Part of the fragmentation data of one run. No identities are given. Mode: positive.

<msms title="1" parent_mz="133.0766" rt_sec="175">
<mass>133.0775 103.0554 113.9643 126.9667 106.0629 111.1478 105.0733</mass>
<I>100 26 23 23 16 11 5</I>
</msms>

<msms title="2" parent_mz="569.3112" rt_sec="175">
<mass>569.3134 480.1066 220.1331 110.0720 178.1158 209.9835 259.9733 400.1882 182.0737 186.9285 350.8739 129.8577 141.1037 479.0955 387.1386 181.0895 353.1590 357.9661 388.8595 463.1138 514.7263 365.0114</mass>
<I>100 17 16 15 14 14 14 14 13 13 13 13 13 13 13 12 12 12 12 11 11 11</I>
</msms>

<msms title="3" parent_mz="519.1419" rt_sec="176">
<mass>519.1479 480.4730 427.7180 498.4803 166.9732 430.1539 249.1025 437.0579 508.0163 325.0706 255.8695 300.0562 137.0623 284.1230 499.2004 163.1280 148.0763 276.0829 456.2910 497.0417 202.8953</mass>
<I>100 21 16 16 16 15 14 14 14 13 13 11 10 10 10 10 9 9 8 7 5</I>
</msms>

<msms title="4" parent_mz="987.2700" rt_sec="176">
<mass>505.1289 908.1126 275.0851 506.1271 405.1401 315.0132 534.1725 527.2131 978.7075 327.1623 599.2013 506.3759 265.1165 506.1630 442.9481 745.1803 480.3683 821.8821 504.8813 507.1286 267.1196 535.1205</mass>
<I>100 16 13 12 11 11 11 11 11 10 9 9 9 9 8 8 8 8 7 7 7 7</I>
</msms>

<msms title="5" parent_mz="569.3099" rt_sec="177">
<mass>569.3115 549.3286 531.5174 142.0272 252.0354 260.9497 121.0698 193.0868 258.0229 441.1406 282.1540 317.1043 337.1655 97.0328 181.0520 411.0298 106.8843 369.0529 419.2611 240.1726 341.1273 521.0900</mass>
<I>100 18 13 12 12 12 11 11 10 10 10 10 10 9 9 9 8 8 8 8 8 8</I>
</msms>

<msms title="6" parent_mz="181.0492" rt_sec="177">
<mass>181.0487 141.9614 145.9337 142.0248 96.0765 151.0676 171.0637 154.0566 164.9914 114.1471 153.0553 156.1409 121.9736 139.9642</mass>
<I>100 41 28 23 21 21 20 19 19 18 18 16 13 10</I>
</msms>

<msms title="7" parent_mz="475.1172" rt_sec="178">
<mass>475.1193 473.1941 455.1398 387.6518 200.0818 285.1169 434.0095 217.0731 299.1607 352.1127 341.1237 263.1049 271.1288 312.1658 416.9701 264.1551 414.2639 189.0912 293.0071 314.1873 365.1674 314.6779</mass>
<I>100 53 44 42 36 35 34 32 32 32 31 30 29 28 28 27 27 26 26 24 23 22</I>
</msms>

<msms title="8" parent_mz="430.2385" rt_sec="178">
<mass>430.2410 216.1233 261.0696 117.0851 259.9672 294.2283 371.1126 121.8309 351.1167 285.7997 102.0921 151.1118 187.1900 285.0533 115.0408 181.0763 255.3099 324.3646 123.1127 370.2625 410.8165 415.1398</mass>
<I>100 35 12 12 10 10 10 10 9 9 9 9 9 9 8 8 8 8 8 8 8 8</I>
</msms>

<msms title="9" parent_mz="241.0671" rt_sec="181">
<mass>241.0690 221.0524 105.0732 181.8643 182.0495 207.0924 239.0881 157.0000 149.0952 160.0670 181.0473 159.0589 183.0955 239.1158 221.1205 224.1046 195.0357 157.0723</mass>
<I>100 24 23 21 21 21 20 17 16 16 16 15 15 15 14 14 13 4</I>
</msms>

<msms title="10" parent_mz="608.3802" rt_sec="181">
<mass>591.3575 608.3859 592.3553 370.9784 193.0260 108.0251 562.1313 385.1871 354.2145 433.7565 381.1202 396.0110 248.0702 268.1451 241.1048 353.1964 315.1616 605.2230 133.0957 515.9371 606.2368 581.2834</mass>
<I>100 70 70 31 28 27 26 26 25 25 24 24 23 23 23 23 21 21 21 21 21 20</I>
</msms>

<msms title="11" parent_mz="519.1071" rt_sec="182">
<mass>519.1111 334.0628 450.6672 480.4703 480.2418 439.1823 498.4803 480.9661 267.1684 273.1116 507.4974 478.1116 299.0917 265.1360 271.1025 279.1600 338.8631 447.1170 156.8255 209.1710 211.1704 427.2448</mass>
<I>100 35 31 31 27 26 25 23 22 22 22 21 20 20 20 19 19 18 17 17 17 17</I>
</msms>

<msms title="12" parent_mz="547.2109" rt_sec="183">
<mass>547.2122 188.1138 508.9766 150.1955 267.1617 455.5514 183.1089 213.0542 526.9940 196.1127 482.1056 273.0292 411.4412 365.9548 486.2877 171.0271 239.0849 282.0836 241.0862 458.2313 115.9592 167.9440</mass>
<I>100 13 12 11 11 11 10 10 10 10 9 9 9 9 9 9 9 9 8 8 8 8</I>
</msms>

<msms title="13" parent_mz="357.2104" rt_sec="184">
<mass>357.2094 250.1538 245.1854 249.1495 143.0892 282.9868 337.2164 320.8503 145.0527 178.9826 355.1438 102.0959 267.1292 292.0980 313.0980 297.1948 327.0901 217.1169 285.1536 317.1076 334.1317 286.1155</mass>
<I>100 42 28 19 18 17 17 15 15 15 15 14 14 14 14 13 13 12 12 12 12 12</I>
</msms>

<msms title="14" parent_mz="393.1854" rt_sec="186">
<mass>393.1833 348.1579 219.0980 270.0811 137.0646 199.0584 311.1648 315.2358 327.1263 123.0485 335.0966 206.0398 347.1931 196.8576 211.1472 257.1381 335.1731 214.8066 353.0655 365.2890 367.1094 391.1935</mass>
<I>100 18 17 16 15 15 14 14 14 13 13 13 13 12 12 12 12 11 11 11 11 11</I>
</msms>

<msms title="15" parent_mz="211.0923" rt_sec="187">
<mass>209.0787 113.9664 167.9803 193.0399 121.9033 148.0503 125.0033 107.0881 136.0391 120.0537 130.0393 177.0418 121.0172 170.9803 147.0393 149.0977 150.8109 105.0712 205.0014 138.9631 209.1308 121.0632</mass>
<I>100 30 29 27 23 23 23 22 22 21 21 21 20 19 17 17 17 16 15 12 9 9</I>
</msms>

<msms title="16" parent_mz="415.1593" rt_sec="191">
<mass>209.0522 205.0899 413.2143 175.1432 245.0643 412.3426 271.1160 189.0379 321.1076 415.1650 382.0927 265.1136 228.0517 369.0878 175.0747 191.0323 270.1273 81.9426 225.1130 340.0919 412.1971 131.0034</mass>
<I>100 51 44 38 38 38 37 36 36 36 34 34 32 32 30 30 30 29 29 29 28 27</I>
</msms>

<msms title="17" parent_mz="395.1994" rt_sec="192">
<mass>395.2049 393.1837 227.1809 247.1623 297.1576 332.1889 117.0743 332.7369 162.0718 104.0254 348.7601 301.0261 337.3230 133.0706 171.0612 189.1418 245.0643 337.3741 292.1972 307.1861 364.1341 140.8699</mass>
<I>100 11 9 9 8 8 8 8 8 7 7 7 7 7 7 7 6 6 6 6 6 6</I>
</msms>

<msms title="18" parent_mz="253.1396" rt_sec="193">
<mass>253.1406 206.0840 123.0420 135.0800 90.0115 214.0725 139.0735 232.0844 117.0959 134.9967 181.1218 193.9923 203.0742 211.0752 251.1265 231.1425 251.1518 233.1042 223.0366</mass>
<I>100 28 27 26 25 25 25 22 22 22 21 20 20 16 15 15 14 12 4</I>
</msms>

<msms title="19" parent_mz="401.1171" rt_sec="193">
<mass>401.1201 399.1993 211.0897 342.3601 305.0864 398.2641 213.0749 250.0051 258.0071 331.0800 366.2448 283.0710 111.0787 129.0699 249.0620 352.1168 177.0578 248.0579 298.0502 349.2063 383.2138 353.7693</mass>
<I>100 39 23 21 21 20 20 19 19 19 19 19 18 18 18 18 17 17 17 17 17 17</I>
</msms>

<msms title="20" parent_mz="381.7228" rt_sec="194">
<mass>373.1090 217.9684 254.0742 162.0724 329.1921 373.2164 380.2002 199.0894 373.7089 269.1532 313.1969 181.0494 254.1472 321.1465 340.0146 370.7180 362.2223 135.0082 221.1028 255.1062 323.1812 357.0105</mass>
<I>100 87 73 72 72 72 72 68 68 60 60 59 59 57 57 57 56 53 53 53 53 52</I>
</msms>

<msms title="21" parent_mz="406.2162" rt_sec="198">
<mass>406.2142 140.0655 235.0894 388.1576 403.2199 306.1648 225.0770 380.9224 210.1192 323.2292 365.0991 261.2328 305.9315 312.1237 389.3544 301.0605 348.2027 209.0733 193.0316 388.1968 403.1480 347.2193</mass>
<I>100 44 41 38 37 36 35 35 34 33 32 31 31 31 30 29 29 28 28 28 27 26</I>
</msms>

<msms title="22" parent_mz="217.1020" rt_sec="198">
<mass>217.1053 207.0438 164.1005 215.0868 158.0241 194.9497 199.9468 117.0377 197.1175 174.9903 197.0141 196.9248 132.9146</mass>
<I>100 33 30 20 18 18 18 17 13 11 10 8 7</I>
</msms>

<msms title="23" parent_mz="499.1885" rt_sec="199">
<mass>499.1913 449.7468 347.8238 214.0956 366.1911 348.1320 174.0727 456.8822 235.0740 205.0697 352.0007 352.1090 396.0388 152.0402 325.1138 413.2560 204.9842 231.1090 185.0856 176.9200 329.9833 193.0536</mass>
<I>100 30 28 26 25 25 24 23 23 22 22 21 20 20 20 19 19 19 18 17 17 16</I>
</msms>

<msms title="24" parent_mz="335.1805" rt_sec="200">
<mass>335.1799 333.1632 277.1090 262.1696 319.1915 209.0847 202.0430 246.9869 333.1257 195.0997 221.1235 281.1620 317.1716 194.9718 301.2019 218.7741 234.9825 175.0613 288.0006 160.1375 145.0432 193.9423</mass>
<I>100 26 25 25 21 21 19 19 19 19 18 16 16 15 15 14 13 13 13 12 12 10</I>
</msms>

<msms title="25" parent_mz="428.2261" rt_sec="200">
<mass>428.2271 417.7375 417.2406 425.2193 230.8791 373.7050 266.1188 232.1236 298.1702 369.1179 208.0701 289.0756 367.9680 426.2493 291.1650 418.2513 141.0446 139.0780 412.3543 197.1062 199.8285 216.1212</mass>
<I>100 26 20 18 14 14 13 12 12 12 12 11 11 11 11 10 10 10 9 9 9 9</I>
</msms>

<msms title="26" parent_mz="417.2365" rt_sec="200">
<mass>210.1141 133.0857 415.2610 208.1362 135.0128 166.0911 239.0328 362.2298 276.1656 374.2438 221.1307 355.1291 335.1659 407.2539 342.2272 396.2368 415.1880 339.2113 401.1324 188.0976 262.0278 309.1982</mass>
<I>100 64 48 42 40 39 39 39 38 38 36 36 35 35 34 34 34 33 33 33 33 33</I>
</msms>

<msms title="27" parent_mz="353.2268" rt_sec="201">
<mass>353.2294 351.1742 351.1953 333.1723 169.0808 350.0208 290.1119 205.1438 221.0347 295.1435 307.1265 333.1251 347.7793 269.1694 351.2804 296.9171 306.3144 159.0388 97.0661 201.0090 137.9654 284.8380</mass>
<I>100 54 40 31 26 26 25 22 21 19 19 19 18 17 17 16 16 16 14 12 9 8</I>
</msms>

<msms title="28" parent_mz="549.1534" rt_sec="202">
<mass>549.1556 526.9987 547.6135 526.5053 465.1505 181.0467 225.1068 508.9859 526.4734 173.0947 520.5720 420.1255 240.8485 450.7266 309.2892 533.4187 301.0673 364.0654 401.7744 151.0725 401.9141 476.9462</mass>
<I>100 13 11 9 9 8 8 8 8 8 8 7 7 7 7 7 7 7 7 6 6 6</I>
</msms>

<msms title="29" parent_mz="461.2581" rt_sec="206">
<mass>210.1192 450.2749 458.7928 374.4442 265.1718 317.0761 419.6567 459.2227 452.2702 276.1657 408.2145 459.2608 459.1839 210.1480 254.1092 340.1292 353.1144 178.1159 320.1844 243.1488 353.1892 131.0785</mass>
<I>100 60 45 42 40 38 37 37 33 32 32 32 31 31 31 31 31 30 30 29 29 28</I>
</msms>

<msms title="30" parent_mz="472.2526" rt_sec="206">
<mass>472.2554 461.7747 469.7646 470.2714 411.1447 326.1123 387.1037 308.7086 232.1298 97.0191 133.0866 469.3967 413.2616 448.1279 309.1494 343.1706 115.0846 438.1865 173.0582 352.2324 469.2662 430.2451</mass>
<I>100 29 24 18 16 14 13 13 13 12 11 11 11 11 11 11 11 11 10 10 10 10</I>
</msms>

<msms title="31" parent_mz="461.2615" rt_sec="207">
<mass>210.1163 461.2681 232.1298 458.7877 91.0625 282.0205 320.1844 133.0862 177.1134 443.2166 135.9394 227.9193 332.1163 166.0874 450.2748 188.1086 216.0863 341.2304 162.0699 211.1127 261.1107 427.2287</mass>
<I>100 90 81 69 57 50 49 48 48 46 43 43 43 43 43 42 42 42 39 39 39 39</I>
</msms>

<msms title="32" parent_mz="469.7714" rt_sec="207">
<mass>461.2701 462.2751 393.1808 411.1409 133.0912 210.1134 217.1378 450.2706 412.1565 303.1428 262.1214 143.0180 467.2581 279.0605 241.8875 363.1738 437.2913 458.7902 468.2591 267.1523 413.1470 450.7817</mass>
<I>100 68 61 61 40 40 39 37 36 35 34 33 33 32 32 32 31 31 30 29 29 29</I>
</msms>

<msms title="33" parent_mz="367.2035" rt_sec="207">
<mass>208.0014 203.8065 338.3287 308.0796 365.1862 365.2413 331.1486 228.0546 276.2055 184.9449 259.0726 309.1688 349.2433 123.0133 251.1344 308.1398 352.0084 313.2182 120.0887 223.0484 291.1604 307.1511</mass>
<I>100 98 86 84 79 79 78 75 75 71 71 70 70 68 65 65 63 57 56 54 52 49</I>
</msms>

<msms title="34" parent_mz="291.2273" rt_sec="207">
<mass>160.1337 142.1236 164.9685 245.0455 289.2156 249.1498 231.1016 233.0434 271.0896 158.1192 231.0638 289.1050 291.2285 273.2220 289.1271 225.9796 253.9411 272.0341 184.9341 230.8823 160.8082</mass>
<I>100 44 36 31 31 30 28 24 24 23 21 21 20 19 19 17 17 17 17 13 7</I>
</msms>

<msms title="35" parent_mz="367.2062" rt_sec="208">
<mass>367.2065 365.1882 140.0749 365.2338 322.0138 273.0525 341.1421 236.0790 304.3358 183.0983 125.0612 259.1783 307.1475 233.1071 261.0947 129.0924 171.1496 197.0839 268.9867 309.1561 347.1747 205.1182</mass>
<I>100 28 17 17 16 15 15 14 14 14 13 13 13 12 12 12 12 12 12 12 12 12</I>
</msms>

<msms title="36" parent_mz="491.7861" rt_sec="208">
<mass>491.7932 484.2847 489.2210 480.8059 366.1494 376.1366 454.1300 309.0758 345.2011 254.1440 489.8098 476.1903 470.1169 477.2636 481.3024 345.0458 483.7724 232.0722 480.7993 473.1422 483.2719 489.3254</mass>
<I>100 89 72 71 67 67 67 66 62 59 59 58 57 57 57 55 55 54 54 53 53 53</I>
</msms>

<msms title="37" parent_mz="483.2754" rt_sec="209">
<mass>483.2724 133.0896 199.1286 309.1911 422.2287 371.1778 441.2971 384.1216 139.0756 399.2333 324.9917 481.2955 301.1210 362.2373 435.6569 317.0829 370.2160 275.1842 331.1954 341.2118 421.2928 430.2406</mass>
<I>100 63 52 48 47 46 46 44 44 44 42 42 41 41 41 40 40 39 39 39 39 39</I>
</msms>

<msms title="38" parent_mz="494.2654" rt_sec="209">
<mass>494.2648 483.2795 491.7840 483.7853 241.0461 271.0927 464.1508 221.0406 343.0818 478.2682 491.2536 233.0797 265.1554 491.2024 492.2823 170.0604 277.0592 290.9090 409.9451 421.0845 188.1003 291.0821</mass>
<I>100 49 28 23 20 19 18 17 17 17 17 17 17 16 16 15 15 15 15 15 14 14</I>
</msms>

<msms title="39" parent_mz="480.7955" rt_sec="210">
<mass>210.1450 273.1412 188.1085 311.1047 458.2443 97.0759 475.1007 366.9912 460.2616 201.1247 390.9934 405.2322 185.1451 218.9419 276.1060 398.0969 230.1449 422.1510 422.0570 456.0020 281.1653 182.0495</mass>
<I>100 98 97 91 91 88 85 81 79 78 78 78 76 76 76 76 74 74 72 72 71 69</I>
</msms>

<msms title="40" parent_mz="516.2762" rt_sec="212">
<mass>516.2787 217.1026 221.1354 505.2842 225.1098 247.0934 290.1527 513.8152 513.4949 212.1665 243.0123 346.1669 356.1726 386.9901 267.1198 514.3024 231.0819 412.0757 177.1133 491.2645 203.1308 133.0855</mass>
<I>100 32 29 26 25 25 25 25 24 23 22 22 22 22 20 20 19 19 19 19 19 18</I>
</msms>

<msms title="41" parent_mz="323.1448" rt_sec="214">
<mass>323.1449 285.2839 176.0925 123.1214 105.0182 279.7990 321.2412 266.1091 158.1317 113.0632 281.0020 321.1678 261.1460 225.1038 158.0191 160.1401 194.0338 104.9652 153.0381 199.9524 283.0641 309.0723</mass>
<I>100 16 16 16 14 14 14 13 13 13 13 13 13 12 12 12 12 11 11 11 11 11</I>
</msms>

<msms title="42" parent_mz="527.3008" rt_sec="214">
<mass>527.3021 311.6878 486.1522 188.1031 367.1439 483.2123 144.0789 448.0603 272.2113 276.1624 491.2628 520.3633 197.0784 256.9532 139.0428 295.6806 518.3043 342.1905 517.3125 272.9341 349.0164 525.3118</mass>
<I>100 48 42 36 34 34 33 33 31 31 31 28 28 28 27 27 27 26 26 25 25 25</I>
</msms>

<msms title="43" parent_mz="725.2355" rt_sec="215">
<mass>725.2355 707.1348 301.1053 722.7310 155.0314 217.1407 633.4971 579.3517 266.0702 244.1055 383.2019 143.0179 697.1417 189.1144 209.0532 638.1691 721.8856 208.0760 629.9507 183.1010 209.0819 205.0442</mass>
<I>100 49 44 41 40 39 35 33 33 31 31 31 31 29 28 28 28 27 27 26 26 26</I>
</msms>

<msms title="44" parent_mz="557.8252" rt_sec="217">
<mass>439.1325 421.1379 128.9636 496.2127 325.2000 494.3083 472.1645 507.3082 209.0963 221.1443 287.1739 199.1203 555.8690 133.0902 377.1293 435.1713 549.8046 408.0979 557.8234 253.0823 555.2523 347.1302</mass>
<I>100 97 95 87 86 86 75 75 73 71 71 68 68 67 67 65 65 62 62 60 60 59</I>
</msms>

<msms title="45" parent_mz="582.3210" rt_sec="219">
<mass>582.3187 579.8501 133.0851 580.3430 298.0809 570.9137 199.1315 288.1122 221.1324 458.1424 337.1291 579.2526 357.1422 243.1460 352.9012 380.1770 177.1098 157.1048 569.3598 579.1981 181.0441 287.1840</mass>
<I>100 58 44 38 33 30 30 29 28 28 27 26 24 24 23 23 23 22 22 22 22 22</I>
</msms>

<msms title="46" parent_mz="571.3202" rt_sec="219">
<mass>553.5394 276.1591 419.1269 569.3172 131.0694 232.1257 165.0809 551.6728 353.2116 510.0911 552.1965 526.9988 140.9454 329.2031 165.0988 509.2914 277.9147 252.9399 268.1192 283.1947 399.2296 222.0686</mass>
<I>100 98 89 89 84 82 81 81 79 77 77 76 73 73 69 69 68 66 65 65 65 63</I>
</msms>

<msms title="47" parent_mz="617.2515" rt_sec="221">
<mass>617.2567 615.6819 614.7448 615.0598 196.0433 198.0350 615.5584 382.1780 125.0011 398.1646 612.8704 162.0699 219.0628 267.1295 317.1212 337.0962 339.1194 390.1874 403.0641 177.1107 440.1591 503.2330</mass>
<I>100 7 6 6 6 5 5 5 5 5 5 5 5 5 5 5 5 5 5 4 4 4</I>
</msms>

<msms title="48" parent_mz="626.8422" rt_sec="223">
<mass>626.8398 624.3659 622.7836 624.8770 560.1754 166.0925 383.0306 269.1239 444.0801 580.2097 340.1322 625.1151 457.0442 133.9835 251.0855 425.2155 123.0398 337.1365 269.1729 623.8657 408.0898 581.2312</mass>
<I>100 90 71 70 69 63 63 55 55 54 53 53 52 51 51 51 49 49 46 46 45 45</I>
</msms>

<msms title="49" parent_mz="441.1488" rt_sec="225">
<mass>441.1515 146.0949 124.0905 256.1658 276.1578 253.1108 241.1451 432.8971 188.0949 316.0916 155.0958 189.1226 280.1752 291.1094 133.0912 229.0564 423.2191 439.0324 301.1122 313.8735 319.1418 171.0429</mass>
<I>100 16 15 15 15 14 13 12 12 12 11 11 11 11 10 10 10 10 10 10 10 10</I>
</msms>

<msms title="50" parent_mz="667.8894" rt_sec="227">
<mass>667.8890 665.4252 526.1675 263.0630 133.0889 641.1082 424.1982 488.9380 177.1106 409.0955 637.0783 336.1906 321.2178 573.8369 109.0680 371.0475 384.2387 558.7017 345.0199 636.9427 249.1098 540.1458</mass>
<I>100 49 44 42 40 38 37 36 35 35 34 33 32 32 32 30 30 30 29 29 29 29</I>
</msms>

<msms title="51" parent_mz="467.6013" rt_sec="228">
<mass>461.9248 462.2644 462.2191 459.3142 368.2160 465.2057 462.9424 424.9114 279.0470 465.9419 465.2441 199.1286 461.8555 419.2487 166.0898 447.2403 217.1405 188.0975 195.0996 327.2018 259.0948 265.1586</mass>
<I>100 99 94 78 76 76 70 65 63 63 60 57 55 54 53 53 52 51 51 51 50 49</I>
</msms>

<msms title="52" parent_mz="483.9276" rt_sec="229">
<mass>476.9297 482.2774 122.0637 210.1218 309.1665 470.2934 461.1499 474.9565 480.2635 138.0308 124.0793 240.1046 481.9218 300.1837 235.7915 380.2309 419.7908 475.9685 133.0842 188.1111 177.1165 270.0647</mass>
<I>100 46 44 32 28 28 28 28 27 27 26 26 25 25 24 24 24 24 24 24 23 23</I>
</msms>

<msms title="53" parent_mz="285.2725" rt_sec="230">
<mass>285.2763 283.1576 92.1059 269.1464 131.1085 107.0448 154.0515 167.1404 151.0773 163.0085 239.1440 107.0860 201.0428 264.9544 214.1479 98.8842</mass>
<I>100 44 43 40 39 38 33 31 29 29 28 27 24 19 11 10</I>
</msms>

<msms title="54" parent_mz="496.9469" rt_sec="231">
<mass>496.9458 491.2661 494.9447 174.0701 207.1210 142.0509 184.0339 265.1689 144.0789 484.2758 232.1274 489.2636 458.9817 493.0655 335.2206 282.1807 442.6550 189.0486 437.2535 461.3382 210.1190 302.0798</mass>
<I>100 78 65 62 62 59 54 54 52 51 50 50 48 48 47 46 46 45 44 44 43 43</I>
</msms>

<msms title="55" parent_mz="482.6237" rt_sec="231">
<mass>480.2637 199.1230 476.9481 447.2475 133.0851 339.1819 323.1610 95.9732 254.1380 477.3156 232.9065 458.1294 279.0238 467.2430 289.1771 449.0928 119.0506 211.1184 311.0521 123.0463 463.2552 167.1019</mass>
<I>100 98 83 69 64 62 60 57 57 56 55 55 53 53 52 52 49 48 48 47 47 46</I>
</msms>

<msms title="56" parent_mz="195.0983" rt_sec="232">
<mass>195.1002 113.1542 171.0611 127.1193 101.9492 128.9862 133.0889 117.1022 164.9863 135.1192 134.9920 193.1145</mass>
<I>100 30 29 27 26 24 24 24 21 20 9 5</I>
</msms>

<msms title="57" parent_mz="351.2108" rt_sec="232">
<mass>351.2126 349.1954 276.1624 305.1627 282.2778 198.0238 291.1468 336.3037 263.1243 331.2137 341.0208 283.1947 259.0949 293.2014 156.9003 296.2112 349.2766 332.2576 349.1316 181.9315 231.1726 315.2041</mass>
<I>100 22 17 14 14 13 13 12 12 12 12 11 11 10 10 10 10 9 9 8 7 7</I>
</msms>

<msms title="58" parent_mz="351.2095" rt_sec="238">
<mass>351.2136 349.1950 218.1860 330.1753 154.0987 315.2256 277.0927 341.2343 105.0672 317.2357 293.1778 282.1744 158.1193 191.0708 321.2610 345.7525 291.1266 134.1080 291.2251 295.1506 331.1886 189.8212</mass>
<I>100 12 11 10 9 8 8 8 8 8 7 7 6 6 6 6 6 5 5 5 5 5</I>
</msms>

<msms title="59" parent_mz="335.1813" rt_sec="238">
<mass>335.1823 245.9811 285.0500 150.0202 252.0925 333.1718 229.9852 313.8315 333.2034 127.0229 260.2882 204.9987 319.1634 167.0660 283.0978 180.0948 114.9523 179.0495 317.1968 295.1062 156.9528 251.7198</mass>
<I>100 15 14 13 13 13 12 12 12 11 11 11 10 10 10 9 9 9 9 8 8 8</I>
</msms>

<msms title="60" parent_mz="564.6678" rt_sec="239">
<mass>221.1368 190.1256 199.1255 353.8738 428.2577 335.1880 265.1751 353.2155 243.1477 124.0817 564.6727 135.0869 287.1672 323.8629 398.1528 459.2760 321.1717 340.1285 531.3205 131.0626 260.1083 309.1837</mass>
<I>100 82 77 77 76 74 71 63 62 60 58 57 53 52 51 51 48 48 48 47 47 47</I>
</msms>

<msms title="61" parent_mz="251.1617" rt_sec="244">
<mass>251.1633 103.0433 249.1517 166.9785 230.1209 193.1256 125.0657 215.1452 164.1056</mass>
<I>100 35 33 32 31 25 23 20 6</I>
</msms>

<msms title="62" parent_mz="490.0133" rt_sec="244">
<mass>490.0130 314.9146 472.2899 287.1671 360.8450 291.1716 475.8214 320.1773 403.2719 459.2591 331.1920 346.2039 243.1302 181.0494 233.0677 199.1262 147.0973 232.1328 195.0303 407.7362 327.1949 351.8814</mass>
<I>100 60 58 55 55 52 52 51 51 51 50 50 50 49 48 46 45 44 43 43 42 42</I>
</msms>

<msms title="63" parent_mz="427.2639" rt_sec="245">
<mass>427.2659 419.7262 349.1188 277.1821 367.2090 382.1821 203.0714 211.0839 268.1911 227.0760 425.2160 353.2081 293.2118 403.2241 425.2485 240.0710 359.0178 383.1535 207.0955 341.0063 318.0302 425.7493</mass>
<I>100 26 25 20 18 17 17 17 17 16 16 15 15 15 15 14 14 14 14 14 13 13</I>
</msms>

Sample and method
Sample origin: Homo sapiens
Acquired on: maXis
Clinical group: healthy
Method: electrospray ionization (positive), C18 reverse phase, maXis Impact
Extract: ethanol-water (1:1)
Material: skin swab
Title: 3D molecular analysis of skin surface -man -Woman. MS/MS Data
